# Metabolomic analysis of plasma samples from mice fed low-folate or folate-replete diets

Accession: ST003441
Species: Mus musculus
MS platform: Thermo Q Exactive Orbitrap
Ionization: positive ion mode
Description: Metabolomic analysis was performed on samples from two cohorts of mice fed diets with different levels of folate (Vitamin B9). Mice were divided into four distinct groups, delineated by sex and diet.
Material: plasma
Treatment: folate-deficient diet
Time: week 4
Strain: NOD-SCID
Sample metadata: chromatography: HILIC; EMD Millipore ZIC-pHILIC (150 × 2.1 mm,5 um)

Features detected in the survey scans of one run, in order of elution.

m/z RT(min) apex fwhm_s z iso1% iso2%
1022.513 27.66 7.0e4 1 - - -
1074.749 27.66 5.9e4 3 - - -
1013.377 27.66 7.4e4 3 - - -
1046.519 27.66 5.4e4 2 - - -
1066.749 27.66 5.1e4 1 - - -
1071.504 27.67 4.7e4 1 - - -
1074.130 27.67 4.4e4 2 - - -
1054.454 27.68 5.0e4 1 - - -
1067.880 27.68 4.3e4 2 - - -
1011.491 27.69 5.5e4 2 - - -
1075.014 27.69 4.9e4 2 - - -
1090.038 27.70 5.6e4 4 - - -
1035.281 27.70 5.3e4 5 - - -
1078.399 27.70 4.9e4 2 - - -
1016.005 27.70 4.3e4 2 - - -
1098.300 27.71 6.9e4 1 - - -
1040.571 27.72 4.7e4 2 - - -
1057.100 27.72 4.7e4 3 - - -
1061.402 27.72 4.7e4 2 - - -
1049.497 27.72 4.2e4 2 - - -
1058.409 27.73 6.0e4 2 - - -
1096.443 27.73 5.9e4 3 - - -
1073.207 27.74 5.1e4 2 - - -
1089.030 27.74 4.6e4 2 - - -
1035.918 27.74 5.3e4 1 - - -
1087.281 27.74 4.4e4 2 - - -
1068.895 27.76 5.4e4 2 - - -
1071.135 27.76 5.0e4 2 - - -
1070.683 27.76 4.5e4 3 - - -
1057.969 27.77 4.3e4 2 - - -
1089.784 27.78 4.5e4 4 - - -
1096.034 27.78 4.5e4 2 - - -
1089.902 27.81 8.2e4 1 - - -
1092.033 27.82 5.9e4 2 - - -
1097.181 27.83 4.4e4 1 - - -
1089.408 27.86 4.9e4 3 - - -
1091.659 27.87 4.6e4 2 - - -
1037.442 27.89 4.3e4 3 - - -
